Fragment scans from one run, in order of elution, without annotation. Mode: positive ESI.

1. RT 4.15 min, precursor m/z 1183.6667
Ion m/z	norm. int. [%]
591.3171	100
592.3212	44
593.3287	16
594.3325	7
595.3487	12
596.3512	4

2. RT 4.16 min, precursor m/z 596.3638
Ion m/z	norm. int. [%]
343.1716	43
344.1786	100
345.1854	71
346.1891	14
468.2574	16
469.2631	15
470.2734	84
471.2768	22
593.3427	23
594.3465	10
596.3626	18

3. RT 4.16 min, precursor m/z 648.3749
Ion m/z	norm. int. [%]
89.0608	2
133.0883	2
144.0777	2
166.0896	1
175.1008	2
177.1163	2
188.1059	3
221.1381	2
595.3550	2
615.3193	1
645.3743	3
645.8655	3
646.3793	1
648.3724	100

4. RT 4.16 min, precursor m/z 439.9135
Ion m/z	norm. int. [%]
89.0637	11
122.0652	10
133.0894	30
144.0799	13
178.1175	8
317.1732	7
328.8914	8
331.1749	7
366.1766	7
423.2285	7
437.2432	13
437.9059	58
438.2410	58
439.9128	100

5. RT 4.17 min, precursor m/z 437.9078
Ion m/z	norm. int. [%]
73.0291	25
89.0613	82
102.0676	29
124.0829	26
133.0896	100
144.0783	36
166.0945	30
168.1080	22
177.1138	59
221.1440	27
349.1864	21
393.2147	26
429.8262	18
437.9042	82

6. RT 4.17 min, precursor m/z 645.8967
Ion m/z	norm. int. [%]
89.0612	38
124.0858	10
133.0883	100
134.0931	10
144.0788	14
155.0996	38
166.0924	22
175.1007	25
177.1151	39
178.1175	11
199.1285	14
221.1443	32
500.2503	9
644.0214	85

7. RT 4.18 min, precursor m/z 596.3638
Ion m/z	norm. int. [%]
343.1744	29
344.1819	70
345.1897	67
346.1922	10
468.2632	13
469.2704	9
470.2784	100
471.2817	29
472.2849	6
593.3483	14
594.3527	6
596.3665	19

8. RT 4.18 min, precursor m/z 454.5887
Ion m/z	norm. int. [%]
89.0618	11
133.0886	11
144.0827	6
166.0925	14
177.1171	11
207.0580	8
233.0796	7
240.1159	6
277.1149	6
303.1812	7
330.1438	9
345.1581	6
438.2402	6
452.9219	100

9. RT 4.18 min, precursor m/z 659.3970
Ion m/z	norm. int. [%]
87.0481	14
89.0612	50
117.0943	12
133.0903	100
144.0811	62
166.0950	64
177.1180	51
188.1087	30
210.1225	24
221.1456	33
232.1359	28
254.1481	11
265.1714	11
657.3165	17

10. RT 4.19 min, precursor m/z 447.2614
Ion m/z	norm. int. [%]
84.0819	5
89.0625	17
133.0909	20
137.0672	7
144.0799	14
166.0946	9
177.1171	27
188.1084	8
221.1456	12
232.1348	5
324.1535	27
375.2097	5
430.3448	100
431.3465	34

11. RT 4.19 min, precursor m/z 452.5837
Ion m/z	norm. int. [%]
89.0643	25
102.0705	26
124.0796	27
125.0863	21
130.0899	23
133.0898	100
144.0826	27
166.0910	33
177.1197	44
180.1083	23
196.0894	21
221.1472	22
432.3477	30
450.3058	32

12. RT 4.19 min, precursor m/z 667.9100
Ion m/z	norm. int. [%]
89.0626	34
124.0844	16
133.0901	100
144.0794	33
155.1051	22
166.0945	38
177.1163	74
188.1100	35
199.1286	25
210.1225	20
232.1401	20
254.1506	16
631.2878	17
667.9044	39

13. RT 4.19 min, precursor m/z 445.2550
Ion m/z	norm. int. [%]
80.0563	9
89.0624	37
102.0697	12
124.0807	12
133.0901	37
134.0933	12
144.0828	24
166.0953	11
177.1163	16
254.1509	9
324.1548	64
325.1586	9
430.3448	100
431.3520	12

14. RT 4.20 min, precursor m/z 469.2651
Ion m/z	norm. int. [%]
133.0871	2
144.0785	4
177.1130	4
467.2545	51
469.2607	100

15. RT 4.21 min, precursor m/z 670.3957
Ion m/z	norm. int. [%]
87.0445	13
89.0600	43
102.0693	20
124.0813	12
133.0869	100
134.0922	7
146.0938	11
155.1045	9
175.0999	16
177.1143	79
199.1278	17
221.1408	26
243.1545	8
309.1915	8

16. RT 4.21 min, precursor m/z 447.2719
Ion m/z	norm. int. [%]
73.0304	8
80.0547	20
89.0604	34
102.0677	14
111.0730	5
124.0818	17
133.0877	44
144.0771	7
155.1003	9
177.1119	7
324.1510	100
325.1538	20
430.3352	53
431.3428	23

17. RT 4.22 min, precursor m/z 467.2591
Ion m/z	norm. int. [%]
89.0600	12
123.0457	6
133.0862	13
144.0789	10
166.0891	17
177.1141	8
262.9272	7
266.1043	8
294.0968	13
308.1155	11
347.1380	6
433.2038	6
464.2628	13
467.2544	100

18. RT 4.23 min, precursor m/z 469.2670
Ion m/z	norm. int. [%]
80.0549	16
89.0613	42
102.0674	21
124.0813	27
133.0854	75
144.0749	41
146.0938	18
166.0922	23
177.1123	33
188.1047	13
221.1430	13
345.1507	9
349.1840	10
467.2481	100

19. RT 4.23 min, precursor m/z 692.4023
Ion m/z	norm. int. [%]
89.0595	32
124.0800	13
133.0861	70
146.0963	10
155.0986	16
166.0867	21
177.1122	100
188.1003	14
221.1373	14
243.1539	10
265.1668	21
309.1852	10
689.3739	26
689.8893	11

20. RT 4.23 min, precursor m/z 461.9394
Ion m/z	norm. int. [%]
73.0288	30
80.0543	20
87.0440	15
89.0593	72
102.0671	40
124.0795	38
133.0865	100
134.0880	14
144.0750	24
166.0891	22
177.1126	29
188.1027	20
338.1260	49
339.1283	15

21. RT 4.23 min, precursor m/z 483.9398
Ion m/z	norm. int. [%]
89.0589	7
133.0884	5
144.0776	8
166.0871	6
177.1127	9
262.1222	5
360.0982	6
481.9216	100
482.2595	61

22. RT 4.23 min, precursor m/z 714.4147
Ion m/z	norm. int. [%]
133.0852	53
144.0768	86
166.0903	53
177.1127	29
188.1020	66
210.1155	39
254.1408	28
303.1703	29
704.4012	36
711.3870	67
711.8954	54
712.3265	32
712.4195	100
712.9041	25

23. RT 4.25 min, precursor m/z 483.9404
Ion m/z	norm. int. [%]
89.0598	22
133.0860	25
144.0772	15
166.0887	19
177.1119	14
188.1000	8
221.1323	6
360.1070	13
467.2485	8
481.2605	7
481.9240	100
482.0447	5
482.2032	7
482.2586	94

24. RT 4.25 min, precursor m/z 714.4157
Ion m/z	norm. int. [%]
133.0841	100
144.0744	50
155.1006	37
177.1099	61
188.1023	58
210.1167	39
221.1361	69
419.2148	35
703.4050	33
703.9068	38
711.3896	62
711.9233	67
712.3229	34
712.4301	81

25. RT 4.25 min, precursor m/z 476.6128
Ion m/z	norm. int. [%]
80.0553	14
89.0602	34
102.0670	21
124.0821	25
133.0863	100
144.0770	52
152.0578	10
155.1006	10
166.0890	30
177.1120	34
178.1133	8
188.1014	11
210.1156	9
221.1388	9

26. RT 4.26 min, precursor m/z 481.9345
Ion m/z	norm. int. [%]
80.0536	20
89.0598	89
102.0686	35
124.0811	22
133.0859	100
144.0764	37
146.0922	16
166.0914	39
177.1124	60
188.1014	17
210.1150	11
221.1391	15
419.2287	9
437.2422	12

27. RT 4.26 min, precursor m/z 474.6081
Ion m/z	norm. int. [%]
73.0281	25
87.0436	11
89.0600	71
102.0680	33
124.0800	38
133.0855	100
144.0763	18
146.0927	13
155.0999	10
166.0903	20
168.1075	11
177.1129	39
210.1170	16
347.1505	20

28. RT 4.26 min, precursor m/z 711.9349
Ion m/z	norm. int. [%]
87.0435	18
89.0592	22
124.0808	10
133.0858	100
134.0897	14
155.0991	29
166.0869	21
177.1116	58
188.1089	8
199.1257	15
219.1237	8
221.1395	36
265.1648	7
333.1938	9

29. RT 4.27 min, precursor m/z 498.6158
Ion m/z	norm. int. [%]
89.0596	7
133.0861	13
144.0759	19
166.0899	8
177.1117	9
180.1001	4
496.6006	100
496.9366	60

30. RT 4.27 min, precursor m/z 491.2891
Ion m/z	norm. int. [%]
89.0599	74
133.0857	100
134.0894	14
137.0611	18
144.0774	73
166.0912	33
175.0874	11
177.1114	54
180.1000	10
188.1031	37
210.1167	10
221.1407	24
265.1657	11
367.1213	12

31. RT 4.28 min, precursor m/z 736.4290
Ion m/z	norm. int. [%]
89.0568	28
133.0855	100
177.1096	28
188.1060	53
199.1250	32
210.1148	47
219.1337	17
221.1343	39
243.1575	17
303.1738	32
644.0116	77
733.3961	21
733.9239	40
734.4052	36

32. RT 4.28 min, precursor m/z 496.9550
Ion m/z	norm. int. [%]
80.0548	18
89.0599	53
102.0666	22
124.0804	35
133.0858	93
144.0770	68
166.0894	22
177.1134	100
188.1029	14
221.1372	24
265.1706	12
331.1741	13
393.2116	14
481.2560	11

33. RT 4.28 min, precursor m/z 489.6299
Ion m/z	norm. int. [%]
73.0287	23
80.0544	31
87.0448	13
89.0598	90
102.0678	48
124.0793	33
133.0859	100
143.0675	10
144.0763	21
146.0930	18
166.0887	33
177.1119	47
188.1034	14
210.1150	12

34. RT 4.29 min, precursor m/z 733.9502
Ion m/z	norm. int. [%]
89.0592	34
117.0896	11
124.0766	15
133.0862	100
155.1007	20
175.0946	11
177.1118	72
180.1056	12
199.1245	14
226.9548	11
232.1308	11
243.1503	20
432.2299	11
644.0060	35

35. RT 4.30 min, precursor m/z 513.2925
Ion m/z	norm. int. [%]
89.0587	8
133.0863	13
144.0760	11
166.0885	13
177.1107	4
188.1038	10
221.1373	5
232.1297	4
511.2751	100
511.6087	99

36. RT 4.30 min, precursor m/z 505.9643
Ion m/z	norm. int. [%]
89.0594	74
122.0651	12
133.0856	87
134.0901	11
144.0762	100
166.0902	68
175.0871	21
177.1109	70
188.1037	47
210.1165	44
221.1380	28
232.1275	26
254.1411	11
276.1553	14

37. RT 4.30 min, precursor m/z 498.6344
Ion m/z	norm. int. [%]
80.0552	9
89.0600	73
102.0671	29
124.0803	39
133.0863	100
144.0771	36
146.0984	13
166.0902	34
177.1125	49
188.1035	10
190.1189	8
221.1380	15
496.5946	14
496.9312	23

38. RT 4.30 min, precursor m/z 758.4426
Ion m/z	norm. int. [%]
89.0598	47
124.0808	32
133.0827	51
144.0790	89
177.1123	43
188.1082	50
331.1558	30
454.2376	33
644.0217	34
747.4294	50
755.4199	80
755.9395	100
756.4568	44
756.9347	56

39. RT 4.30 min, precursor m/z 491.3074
Ion m/z	norm. int. [%]
80.0537	27
89.0601	73
99.9873	10
102.0680	34
124.0812	30
133.0858	100
134.0898	11
146.0914	15
155.1001	29
159.1027	8
177.1114	24
221.1413	9
345.1425	8
367.1267	41

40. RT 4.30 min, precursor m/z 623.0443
Ion m/z	norm. int. [%]
331.9540	6
351.9606	9
393.9729	12
413.9780	12
415.9744	10
455.9858	9
457.9861	6
475.9936	19
477.9905	28
540.0055	100
541.0036	11
558.0156	34

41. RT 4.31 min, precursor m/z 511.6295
Ion m/z	norm. int. [%]
80.0542	11
89.0596	74
102.0680	32
124.0801	15
133.0863	100
134.0883	13
144.0757	60
146.1006	12
166.0914	50
177.1130	61
188.1033	36
221.1381	16
388.1797	20
393.2110	20

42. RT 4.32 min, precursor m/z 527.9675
Ion m/z	norm. int. [%]
89.0606	7
133.0849	9
144.0758	8
166.0893	8
177.1127	6
188.1021	5
232.1288	6
525.9515	100
526.2853	83

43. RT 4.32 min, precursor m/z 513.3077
Ion m/z	norm. int. [%]
80.0530	17
89.0597	68
102.0677	10
124.0810	19
133.0855	100
144.0770	46
146.0926	14
166.0906	33
177.1117	70
188.1039	14
221.1377	18
388.1742	17
511.2772	25
511.6111	17

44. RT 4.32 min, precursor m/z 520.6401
Ion m/z	norm. int. [%]
89.0606	39
122.0623	12
124.0812	8
133.0858	74
144.0777	100
166.0903	47
175.0903	8
177.1120	67
188.1040	43
210.1147	33
221.1367	25
232.1314	18
254.1401	12
331.1699	8

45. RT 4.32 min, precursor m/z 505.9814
Ion m/z	norm. int. [%]
73.0280	12
80.0541	19
87.0443	18
89.0599	73
102.0667	30
124.0798	53
131.0699	11
133.0854	100
144.0774	13
146.0923	13
155.0991	28
166.0898	17
177.1117	34
221.1380	16

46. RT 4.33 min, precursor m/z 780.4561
Ion m/z	norm. int. [%]
89.0598	49
133.0857	95
157.0856	65
166.0901	100
177.1095	59
188.1019	46
199.1262	68
221.1381	44
232.1303	83
254.1445	78
777.4126	71
777.9689	81
778.4201	66
778.4803	88

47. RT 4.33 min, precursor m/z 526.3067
Ion m/z	norm. int. [%]
89.0600	73
102.0678	26
124.0807	18
133.0856	100
144.0777	81
146.0945	21
166.0894	67
177.1136	55
188.1042	21
210.1143	20
221.1344	19
254.1390	25
309.1815	16
329.1483	16

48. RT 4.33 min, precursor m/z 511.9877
Ion m/z	norm. int. [%]
73.0286	10
89.0595	44
102.0673	26
124.0806	20
133.0860	100
134.0878	9
144.0766	40
146.0963	12
155.0986	9
166.0874	34
177.1122	61
188.1016	19
221.1403	14
388.1725	17

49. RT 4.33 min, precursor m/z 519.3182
Ion m/z	norm. int. [%]
87.0445	8
89.0598	45
102.0673	22
111.0720	7
124.0798	26
133.0863	100
144.0762	30
146.0936	15
155.0995	13
166.0900	24
177.1119	41
188.1033	12
210.1158	6
221.1392	10

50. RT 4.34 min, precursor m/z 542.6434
Ion m/z	norm. int. [%]
89.0596	13
133.0867	18
144.0766	13
166.0922	9
177.1124	11
188.1017	12
210.1171	5
221.1420	5
232.1252	4
421.2387	5
540.6246	100
540.9598	77

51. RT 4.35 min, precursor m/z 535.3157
Ion m/z	norm. int. [%]
89.0599	36
133.0863	69
134.0891	8
137.0634	13
144.0767	100
166.0903	90
175.0932	8
177.1116	63
188.1037	37
210.1171	35
221.1396	19
232.1276	24
254.1430	22
283.1763	14

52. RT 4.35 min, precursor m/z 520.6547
Ion m/z	norm. int. [%]
80.0550	13
87.0443	8
89.0596	81
102.0681	36
124.0807	33
133.0859	100
134.0894	12
144.0765	11
146.0944	11
155.0992	22
166.0886	11
168.1069	7
177.1123	49
221.1389	10

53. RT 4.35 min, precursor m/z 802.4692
Ion m/z	norm. int. [%]
89.0598	54
133.0878	81
144.0752	72
166.0982	55
175.0944	73
503.2108	57
644.0126	58
791.9777	100
799.9827	90
800.4702	52

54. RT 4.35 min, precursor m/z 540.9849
Ion m/z	norm. int. [%]
89.0599	55
102.0684	45
124.0808	35
133.0859	100
144.0767	48
166.0892	81
177.1116	85
188.1032	37
210.1158	27
221.1357	26
254.1447	23
276.1521	24
283.1786	17
480.2087	25

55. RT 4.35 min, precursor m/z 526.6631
Ion m/z	norm. int. [%]
80.0547	13
87.0439	12
89.0595	73
102.0674	29
111.0736	15
124.0797	34
133.0863	100
144.0766	42
146.0941	10
155.1006	11
166.0900	53
177.1126	62
188.1029	22
221.1371	25

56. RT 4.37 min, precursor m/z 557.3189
Ion m/z	norm. int. [%]
89.0596	10
133.0860	17
144.0773	13
166.0903	16
177.1143	7
188.1038	14
210.1160	8
232.1265	6
254.1416	8
555.3008	100
555.6352	70

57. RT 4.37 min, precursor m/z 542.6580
Ion m/z	norm. int. [%]
73.0278	10
89.0599	65
102.0681	22
124.0808	42
133.0858	100
144.0766	38
166.0907	40
168.1065	10
177.1125	48
188.1026	23
210.1147	9
221.1381	15
540.6274	24
540.9600	19

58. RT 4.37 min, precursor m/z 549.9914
Ion m/z	norm. int. [%]
89.0597	54
124.0802	14
133.0854	86
137.0610	11
144.0768	100
166.0898	72
175.0901	14
177.1118	66
188.1040	62
210.1161	45
221.1396	12
232.1295	38
254.1427	23
547.3300	17

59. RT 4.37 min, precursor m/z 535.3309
Ion m/z	norm. int. [%]
73.0293	8
80.0537	9
87.0432	11
89.0595	63
102.0676	43
124.0811	30
133.0860	100
146.0946	25
155.0986	16
166.0896	9
168.1058	8
177.1117	53
188.1071	7
221.1396	10

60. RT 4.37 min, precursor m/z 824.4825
Ion m/z	norm. int. [%]
133.0851	38
166.0882	40
177.1083	38
298.1670	39
388.9078	32
557.4237	45
676.1218	43
776.2610	35
821.4513	43
822.0001	89
822.4769	100

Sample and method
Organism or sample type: Homo sapiens
Instrument: maXis
Preparation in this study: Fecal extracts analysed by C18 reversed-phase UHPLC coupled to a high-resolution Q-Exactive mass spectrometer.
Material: feces
Clinical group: ulcerative colitis
Study: IBD Severity Part 2 Human Samples
Tags: Human, IBD, Fecal, Serum
